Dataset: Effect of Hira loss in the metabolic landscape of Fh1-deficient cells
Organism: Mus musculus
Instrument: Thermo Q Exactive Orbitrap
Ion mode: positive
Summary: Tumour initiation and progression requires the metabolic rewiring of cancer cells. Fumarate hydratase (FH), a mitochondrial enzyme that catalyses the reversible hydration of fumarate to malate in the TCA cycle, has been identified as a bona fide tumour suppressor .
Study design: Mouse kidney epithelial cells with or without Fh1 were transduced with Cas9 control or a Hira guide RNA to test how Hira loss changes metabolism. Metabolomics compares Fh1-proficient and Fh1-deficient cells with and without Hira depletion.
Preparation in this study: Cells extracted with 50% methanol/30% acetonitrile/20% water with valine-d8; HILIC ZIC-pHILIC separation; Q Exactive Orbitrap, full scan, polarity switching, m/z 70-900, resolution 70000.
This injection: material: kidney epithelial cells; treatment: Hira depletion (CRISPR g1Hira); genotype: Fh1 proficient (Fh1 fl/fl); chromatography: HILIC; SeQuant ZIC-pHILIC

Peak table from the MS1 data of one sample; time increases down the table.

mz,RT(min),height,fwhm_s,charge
414.259,2.50,1.0e6,18,-
316.175,2.50,5.1e5,15,-
684.202,2.50,5.1e5,18,1
701.558,2.50,4.2e5,23,1
331.201,2.50,3.0e5,35,-
258.153,2.50,3.0e5,22,-
438.378,2.50,2.1e5,33,-
207.124,2.52,1.5e6,71,1
703.574,2.52,1.5e6,14,1
313.175,2.52,1.1e6,18,-
288.144,2.52,8.5e5,14,-
195.123,2.52,7.9e5,18,-
151.123,2.52,6.9e5,8,-
151.032,2.52,6.3e5,9,-
384.221,2.52,5.1e5,36,-
388.196,2.52,4.7e5,12,-
229.141,2.52,4.5e5,8,-
215.125,2.52,3.8e5,8,-
300.201,2.52,3.6e5,26,-
344.227,2.52,3.4e5,22,-
388.254,2.52,3.3e5,26,-
302.159,2.52,2.8e5,14,-
205.108,2.52,2.5e5,27,-
338.161,2.52,2.3e5,13,-
223.169,2.52,2.3e5,14,-
208.108,2.52,2.2e5,25,-
237.169,2.52,2.2e5,39,-
536.165,2.54,1.6e6,12,1
151.096,2.54,1.5e6,7,-
284.196,2.54,1.3e6,6,-
146.980,2.54,1.3e6,65,-
610.183,2.54,8.5e5,14,1
371.326,2.54,8.0e5,5,-
240.170,2.54,5.7e5,8,-
190.097,2.54,5.7e5,15,-
168.123,2.54,4.8e5,7,-
193.134,2.54,4.6e5,20,-
270.181,2.54,4.6e5,8,-
239.148,2.54,3.2e5,29,-
272.149,2.54,3.1e5,14,-
128.107,2.54,3.0e5,13,-
308.196,2.54,2.5e5,35,-
229.118,2.54,2.3e5,14,-
172.133,2.54,2.2e5,28,-
288.180,2.54,2.1e5,12,-
524.371,2.56,2.6e6,6,1
302.305,2.56,2.2e6,6,-
522.355,2.56,1.9e6,6,1
244.191,2.56,1.2e6,5,-
226.180,2.56,1.1e6,5,-
231.124,2.56,1.1e6,9,-
214.253,2.56,1.0e6,5,-
256.165,2.56,5.3e5,6,-
316.284,2.56,5.1e5,5,-
230.140,2.56,5.0e5,19,-
482.324,2.56,4.2e5,3,-
254.150,2.56,3.9e5,7,-
208.119,2.56,2.8e5,10,-
151.087,2.56,2.8e5,21,-
230.248,2.56,2.2e5,11,-
290.160,2.56,2.1e5,10,-
165.114,2.58,2.7e6,5,-
79.021,2.58,2.6e6,23,-
233.149,2.58,2.0e6,3,-
232.118,2.58,1.7e6,5,-
394.189,2.58,1.6e6,3,-
144.065,2.58,1.5e6,3,-
396.168,2.58,1.4e6,3,-
265.166,2.58,1.3e6,6,-
274.274,2.58,1.3e6,3,-
136.062,2.58,1.2e6,5,-
170.117,2.58,9.7e5,5,-
226.107,2.58,9.6e5,6,-
161.092,2.58,9.4e5,6,-
188.093,2.58,9.4e5,5,-
127.087,2.58,8.9e5,5,-
244.133,2.58,8.9e5,7,-
244.118,2.58,8.6e5,8,-
218.102,2.58,8.5e5,3,-
318.300,2.58,8.4e5,6,-
311.196,2.58,7.5e5,3,-
190.090,2.58,7.4e5,3,-
309.180,2.58,7.4e5,6,-
152.107,2.58,6.7e5,5,-
122.096,2.58,6.6e5,10,-
422.184,2.58,6.6e5,5,-
224.128,2.58,6.5e5,5,-
436.199,2.58,6.2e5,5,-
198.112,2.58,6.2e5,10,-
154.086,2.58,6.0e5,3,-
282.279,2.58,5.9e5,3,-
251.139,2.58,5.9e5,5,-
97.040,2.58,5.8e5,25,-
213.113,2.58,5.8e5,6,-
112.076,2.58,5.7e5,7,-
100.076,2.58,5.6e5,8,-
202.107,2.58,5.3e5,7,-
286.310,2.58,5.2e5,3,-
183.102,2.58,5.1e5,5,-
214.107,2.58,5.1e5,3,-
295.165,2.58,5.0e5,7,-
261.121,2.58,5.0e5,8,-
227.139,2.58,4.7e5,6,-
211.108,2.58,4.6e5,7,-
245.149,2.58,4.6e5,7,-
180.113,2.58,4.5e5,3,-
318.154,2.58,4.3e5,7,-
209.128,2.58,4.3e5,6,-
180.102,2.58,4.2e5,18,-
196.097,2.58,3.9e5,5,-
174.112,2.58,3.8e5,6,-
140.071,2.58,3.8e5,6,-
200.128,2.58,3.7e5,9,-
246.133,2.58,3.7e5,7,-
195.113,2.58,3.5e5,6,-
181.097,2.58,3.4e5,6,-
265.154,2.58,3.4e5,5,-
156.102,2.58,3.4e5,8,-
299.160,2.58,3.3e5,19,-
274.164,2.58,3.2e5,6,-
240.123,2.58,3.2e5,7,-
139.087,2.58,3.1e5,6,-
155.118,2.58,3.0e5,9,-
111.092,2.58,2.9e5,23,-
260.149,2.58,2.8e5,9,-
97.076,2.58,2.5e5,8,-
168.102,2.58,2.4e5,15,-
246.170,2.60,2.6e6,3,-
113.071,2.60,2.0e6,5,-
215.139,2.60,1.6e6,7,-
406.202,2.60,1.5e6,9,-
86.060,2.60,1.4e6,5,-
82.053,2.60,1.1e6,32,-
509.185,2.60,9.8e5,5,-
140.082,2.60,8.7e5,5,-
74.060,2.60,7.7e5,28,-
169.097,2.60,6.5e5,7,-
134.059,2.60,6.0e5,8,-
172.097,2.60,5.4e5,6,-
116.071,2.60,5.3e5,9,-
137.071,2.60,3.1e5,7,-
87.055,2.60,2.4e5,19,-
94.065,2.60,2.2e5,17,-
144.982,2.62,2.8e6,64,-
150.055,2.62,2.0e6,5,-
139.050,2.62,1.7e6,5,-
121.040,2.62,1.4e6,5,-
196.064,2.62,1.1e6,5,-
168.113,2.62,5.6e5,10,-
198.124,2.62,4.6e5,13,-
261.159,2.62,4.5e5,17,-
254.160,2.62,3.8e5,5,-
167.082,2.62,3.3e5,12,-
430.389,2.62,2.8e5,9,-
173.092,2.62,2.4e5,19,-
128.082,2.62,2.3e5,38,-
124.076,2.64,9.9e5,8,-
138.055,2.64,8.2e5,6,-
193.097,2.64,3.9e5,5,-
266.159,2.64,3.9e5,5,-
99.055,2.64,3.5e5,52,-
106.086,2.64,3.0e5,5,-
266.138,2.64,2.8e5,9,-
250.988,2.64,2.8e5,19,-
186.112,2.64,2.6e5,9,-
289.139,2.64,2.5e5,46,-
90.091,2.66,2.6e6,10,-
347.140,2.66,2.6e6,5,1
171.078,2.66,1.4e6,6,-
196.077,2.66,1.1e6,6,-
274.055,2.66,7.3e5,5,-
100.112,2.66,6.4e5,52,-
203.103,2.66,5.3e5,7,-
113.090,2.66,5.2e5,35,-
195.081,2.66,2.6e5,5,-
88.076,2.68,2.1e6,66,-
126.103,2.68,2.8e5,26,-
109.076,2.68,2.8e5,26,-
249.185,2.68,2.3e5,47,-
402.357,2.70,6.9e5,13,-
257.152,2.71,7.4e5,8,-
157.170,2.71,5.9e5,49,-
323.174,2.71,4.8e5,15,-
219.097,2.71,4.4e5,38,-
212.080,2.71,3.5e5,19,-
96.064,2.71,3.1e5,26,-
212.084,2.73,1.0e6,14,-
332.999,2.73,4.0e5,56,-
136.087,2.73,3.3e5,30,-
376.059,2.73,2.8e5,25,-
149.071,2.73,2.1e5,9,-
372.065,2.75,7.4e5,47,1
98.071,2.75,2.4e5,8,-
79.021,2.77,1.9e6,8,-
212.105,2.77,1.3e6,13,-
377.145,2.77,4.0e5,9,-
146.165,2.79,2.0e6,23,1
656.251,2.79,4.2e5,35,-
151.061,2.79,3.7e5,7,-
283.103,2.79,2.9e5,7,-
128.071,2.81,4.0e5,38,-
188.176,2.81,3.7e5,23,-
98.984,2.83,3.7e5,18,-
221.116,2.87,4.4e5,9,-
125.107,2.87,3.0e5,60,-
90.091,2.89,2.3e6,18,-
134.027,2.89,2.0e6,8,-
202.107,2.89,1.8e6,9,1
191.048,2.89,1.4e6,10,-
309.326,2.89,4.5e5,28,-
246.114,2.89,3.6e5,9,-
265.175,2.89,3.1e5,9,-
258.074,2.89,2.3e5,6,-
453.187,2.91,1.4e6,10,1
405.199,2.91,6.5e5,30,-
184.097,2.91,5.9e5,12,-
324.091,2.91,5.1e5,9,-
461.210,2.91,3.6e5,6,-
90.055,2.93,4.4e5,13,-
175.108,2.93,2.5e5,9,-
305.124,2.93,2.4e5,6,-
486.280,2.95,2.5e5,49,-
200.173,2.95,2.4e5,23,-
255.144,2.95,2.1e5,14,-
268.104,2.97,1.1e6,9,1
132.065,2.97,5.1e5,10,-
98.984,2.97,4.1e5,10,-
251.077,2.99,7.5e5,8,-
479.191,2.99,4.7e5,8,-
137.046,2.99,4.3e5,8,-
164.092,2.99,2.7e5,14,-
162.112,3.01,3.2e5,15,-
197.128,3.01,2.6e5,13,-
182.056,3.01,2.3e5,8,-
211.069,3.05,3.0e5,19,-
138.066,3.07,4.8e5,28,-
258.108,3.07,4.6e5,10,-
112.050,3.07,4.5e5,10,-
187.127,3.07,2.9e5,43,-
409.174,3.08,1.0e6,9,1
129.066,3.08,5.2e5,52,-
126.055,3.08,4.5e5,96,-
98.983,3.08,3.9e5,6,-
140.011,3.08,3.6e5,43,-
180.077,3.08,3.4e5,8,-
177.055,3.08,2.7e5,48,-
171.076,3.10,1.8e6,14,1
146.081,3.10,1.7e6,10,1
315.158,3.10,1.3e6,37,1
206.140,3.10,2.4e5,20,-
221.138,3.10,2.4e5,44,-
114.091,3.12,1.2e6,26,-
212.109,3.12,5.2e5,43,-
176.092,3.12,3.8e5,13,-
172.060,3.12,2.3e5,35,-
205.118,3.12,2.2e5,13,-
126.066,3.14,4.6e5,12,-
347.149,3.14,4.3e5,9,-
346.031,3.14,4.3e5,48,-
79.021,3.16,2.1e6,13,-
215.139,3.16,1.4e6,8,-
212.085,3.16,1.3e6,41,-
281.295,3.16,6.6e5,30,-
246.145,3.16,2.9e5,13,-
114.055,3.18,1.1e6,12,-
205.126,3.18,4.2e5,49,-
144.065,3.18,3.7e5,36,-
271.274,3.18,3.1e5,12,-
242.113,3.18,2.8e5,8,-
174.992,3.18,2.5e5,34,-
138.055,3.18,2.3e5,10,-
106.086,3.18,2.3e5,15,-
302.305,3.20,1.0e6,19,1
212.079,3.20,5.2e5,31,-
212.112,3.20,2.9e5,37,-
186.076,3.20,2.6e5,7,-
111.117,3.22,5.3e5,56,-
241.154,3.24,1.7e6,48,1
188.958,3.24,5.7e5,26,-
230.248,3.24,5.5e5,15,1
115.086,3.24,5.1e5,7,-
115.063,3.28,2.8e6,9,1
300.289,3.28,1.5e6,21,-
496.276,3.28,6.3e5,9,1
307.143,3.28,5.5e5,10,-
136.048,3.28,5.5e5,8,-
190.957,3.28,5.2e5,26,-
366.152,3.28,4.0e5,7,-
442.064,3.28,3.3e5,6,-
440.066,3.28,3.0e5,8,-
86.071,3.28,2.9e5,9,-
352.197,3.28,2.9e5,6,-
284.171,3.28,2.6e5,9,-
98.984,3.30,4.5e5,28,-
141.113,3.30,4.4e5,31,-
98.983,3.30,4.3e5,17,-
332.005,3.30,4.0e5,50,-
155.093,3.30,3.9e5,8,-
231.133,3.30,3.9e5,50,-
229.154,3.32,6.8e5,13,-
146.117,3.32,4.0e5,8,-
279.131,3.32,2.3e5,5,-
166.073,3.34,1.5e6,8,-
158.118,3.34,9.1e5,12,-
137.046,3.34,6.6e5,9,-
131.049,3.34,2.8e5,6,-
187.096,3.34,2.2e5,23,-
301.293,3.36,3.6e5,15,-
217.118,3.36,2.4e5,9,-
288.225,3.36,2.2e5,9,-
141.066,3.38,2.6e6,13,-
294.154,3.38,4.6e5,16,-
253.263,3.38,3.7e5,30,-
212.117,3.38,2.8e5,34,-
77.038,3.38,2.4e5,3,-
212.084,3.39,1.7e6,74,-
236.073,3.39,3.4e5,13,-
447.160,3.39,2.6e5,6,-
79.021,3.41,2.5e6,24,-
280.121,3.41,4.8e5,19,-
331.164,3.41,3.7e5,9,-
318.154,3.41,3.0e5,10,-
420.169,3.41,2.8e5,12,-
759.571,3.41,2.6e5,10,-
120.076,3.43,1.5e6,9,-
404.217,3.43,9.0e5,13,1
212.109,3.43,6.3e5,56,-
77.038,3.43,6.1e5,5,-
237.086,3.43,4.8e5,12,-
478.254,3.43,4.3e5,10,-
120.074,3.43,4.3e5,12,-
786.598,3.43,4.2e5,9,-
120.072,3.43,3.7e5,12,-
410.182,3.43,3.6e5,9,-
733.555,3.43,3.5e5,20,-
212.076,3.43,3.2e5,35,-
210.050,3.43,3.1e5,10,-
107.049,3.45,1.4e6,10,-
114.091,3.45,1.4e6,35,-
549.299,3.45,1.0e6,12,-
396.168,3.45,8.6e5,16,-
378.177,3.45,7.4e5,14,-
492.086,3.45,7.4e5,12,-
91.054,3.45,6.8e5,6,-
161.107,3.45,3.6e5,8,-
612.181,3.45,3.5e5,13,-
746.604,3.45,3.3e5,10,-
436.197,3.45,3.3e5,14,-
556.362,3.45,2.5e5,13,-
270.148,3.47,6.6e5,10,-
446.167,3.47,5.9e5,9,-
119.073,3.47,5.7e5,5,-
148.075,3.47,5.5e5,9,-
339.621,3.47,4.6e5,8,-
167.083,3.49,2.6e6,9,-
732.552,3.49,7.0e5,16,-
77.038,3.49,6.9e5,5,-
505.220,3.49,6.5e5,14,-
203.102,3.51,2.6e6,12,1
548.296,3.51,2.6e6,14,-
193.095,3.51,8.6e5,10,-
91.054,3.51,7.2e5,5,-
166.100,3.51,5.7e5,13,-
186.076,3.51,4.6e5,13,-
305.251,3.51,4.2e5,17,-
421.199,3.51,4.1e5,12,-
332.169,3.51,4.0e5,8,-
761.586,3.51,3.9e5,15,-
196.080,3.51,3.7e5,14,-
250.051,3.53,1.3e6,24,-
215.094,3.53,1.0e6,62,-
494.083,3.53,6.1e5,15,-
438.178,3.53,5.3e5,16,-
227.139,3.53,4.0e5,26,-
226.082,3.53,3.0e5,13,-
166.109,3.53,2.4e5,14,-
356.154,3.55,7.4e5,8,-
101.060,3.55,3.7e5,22,-
425.178,3.55,3.5e5,19,-
496.080,3.55,2.5e5,13,-
550.302,3.55,2.3e5,14,-
281.295,3.55,2.3e5,5,-
281.140,3.57,1.0e6,8,-
298.166,3.57,5.7e5,8,-
125.090,3.59,4.1e5,26,-
168.113,3.59,3.3e5,26,-
331.201,3.59,2.9e5,22,-
385.196,3.59,2.3e5,22,-
74.097,3.61,1.8e6,15,-
235.080,3.61,5.7e5,28,-
128.071,3.61,2.8e5,27,-
275.103,3.61,2.8e5,15,-
137.081,3.61,2.5e5,7,-
201.087,3.61,2.4e5,17,-
388.253,3.61,2.3e5,13,-
111.055,3.63,4.7e5,131,-
374.062,3.63,3.8e5,19,-
332.999,3.63,3.6e5,26,-
414.259,3.63,3.4e5,16,-
140.011,3.63,3.4e5,29,-
